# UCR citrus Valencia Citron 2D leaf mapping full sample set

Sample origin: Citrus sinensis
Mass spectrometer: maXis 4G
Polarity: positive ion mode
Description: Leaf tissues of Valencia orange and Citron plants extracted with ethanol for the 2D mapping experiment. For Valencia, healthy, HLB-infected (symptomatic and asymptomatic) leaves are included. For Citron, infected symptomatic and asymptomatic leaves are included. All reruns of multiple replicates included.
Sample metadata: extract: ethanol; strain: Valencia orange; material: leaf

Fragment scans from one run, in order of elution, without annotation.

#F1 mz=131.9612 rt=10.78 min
103.958|2 107.939|3 108.933|2 121.965|100 122.961|2 123.964|12 125.954|2 131.961|42

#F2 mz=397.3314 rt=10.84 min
97.026|11 140.922|8 143.012|12 209.077|6 259.189|7 282.029|4 323.979|4 349.190|5 357.275|7 379.318|5 395.219|8 397.329|100

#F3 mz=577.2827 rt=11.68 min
81.028|2 165.160|3 173.135|2 173.981|3 181.078|3 219.116|3 222.105|3 235.118|3 246.136|3 283.314|3 378.047|4 418.221|4 420.188|3 420.227|5 421.240|3 437.225|3 460.229|5 461.192|11 462.250|3 466.877|3 476.222|7 488.222|4 488.260|2 489.217|3 501.535|2 503.237|11 504.237|6 534.987|3 537.239|3 549.287|23 550.284|6 552.286|3 573.435|3 575.491|2 575.526|4 577.280|100

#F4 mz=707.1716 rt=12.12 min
152.060|10 167.053|12 179.004|10 184.883|12 207.028|9 208.035|7 215.995|9 223.062|7 224.066|10 228.020|8 278.892|12 281.055|8 286.010|8 286.052|8 289.012|7 297.133|8 300.048|10 303.067|9 316.814|9 361.032|6 362.038|9 373.110|6 388.913|7 398.725|6 431.089|6 433.102|10 441.296|10 446.127|16 448.116|10 448.768|6 503.284|18 562.998|8 623.994|7 704.204|6 704.970|6 707.167|100

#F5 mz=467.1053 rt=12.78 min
80.950|1 95.083|2 100.045|2 127.970|2 137.058|1 152.008|2 154.027|2 168.035|2 188.953|2 189.980|1 215.999|1 223.092|1 251.053|2 263.044|2 286.880|2 295.900|2 298.123|2 318.906|1 319.228|2 329.179|2 336.981|2 337.099|1 344.023|2 382.711|2 400.230|1 406.247|1 420.155|1 422.961|2 431.077|2 432.092|1 447.118|1 447.164|2 460.469|1 465.183|1 465.353|2 467.103|100

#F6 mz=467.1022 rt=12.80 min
216.001|6 226.038|6 236.938|4 241.080|4 249.998|5 300.057|9 361.029|7 361.102|5 362.022|6 379.314|5 422.118|9 447.093|4 462.197|6 465.216|6 467.100|100

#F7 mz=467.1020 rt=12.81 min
81.072|3 143.037|2 164.886|2 181.059|2 181.988|2 211.092|2 240.178|2 242.042|2 268.130|3 321.850|2 337.205|3 337.907|2 341.883|2 388.809|2 399.964|2 411.187|3 422.878|2 439.209|2 443.759|2 446.289|2 447.060|2 447.108|4 459.146|2 461.430|2 462.767|2 465.207|2 465.244|4 467.106|100

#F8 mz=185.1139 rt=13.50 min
93.953|20 100.052|10 111.045|17 114.950|10 116.954|12 116.967|9 122.965|7 134.954|10 142.961|10 143.964|24 145.954|13 145.976|5 146.021|12 149.969|6 155.984|9 160.971|8 161.972|19 162.999|26 163.977|12 169.056|9 175.984|13 177.959|7 179.985|16 185.118|100

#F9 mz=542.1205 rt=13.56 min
113.060|4 188.978|5 208.017|2 227.048|3 237.106|3 249.990|3 280.110|3 281.055|3 282.047|4 282.151|2 283.064|3 284.817|3 285.020|3 286.028|5 299.083|5 300.062|6 300.094|3 301.063|11 302.064|3 303.068|3 318.250|3 346.975|3 395.238|3 417.057|3 418.020|3 418.055|3 419.033|2 506.113|7 522.126|3 522.162|7 534.946|3 535.288|2 539.170|8 539.277|3 539.336|2 542.122|100

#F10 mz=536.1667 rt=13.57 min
147.066|10 149.046|22 165.077|5 167.054|13 207.035|5 221.084|5 223.064|9 248.986|6 265.019|7 281.051|30 282.054|9 283.034|7 299.062|100 300.064|26 301.061|18 326.968|8 327.965|4 341.011|6 344.972|11 345.975|5 359.027|14 360.023|8 361.033|5 415.040|25 416.035|10 417.032|5 503.107|61 504.108|31 505.108|25 506.110|9 507.101|6 519.137|65 520.140|16 521.132|19 522.144|9 536.165|78

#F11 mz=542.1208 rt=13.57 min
138.075|5 139.077|6 148.068|6 150.050|7 150.076|4 151.043|4 167.060|4 169.051|4 195.970|4 237.114|4 253.137|7 279.054|6 282.051|6 299.060|5 301.058|14 302.063|5 346.968|4 373.156|4 401.233|4 411.834|5 415.030|4 416.035|4 470.662|4 502.298|5 506.105|5 507.106|8 510.845|5 522.140|12 538.036|4 538.933|4 539.026|5 539.251|6 540.155|7 540.296|5 540.444|5 542.121|100

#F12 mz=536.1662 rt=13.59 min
149.046|19 167.059|5 181.082|4 190.906|4 193.117|4 207.032|4 221.086|9 223.064|4 224.069|5 225.039|6 227.036|4 239.096|11 240.095|4 267.009|5 281.052|24 282.051|7 282.284|4 299.062|100 300.062|17 301.057|11 302.060|4 341.022|4 342.016|5 344.978|11 345.973|5 361.035|4 415.039|11 417.018|5 433.053|3 503.109|50 504.106|22 505.104|13 519.135|34 520.138|23 521.128|13 536.165|38
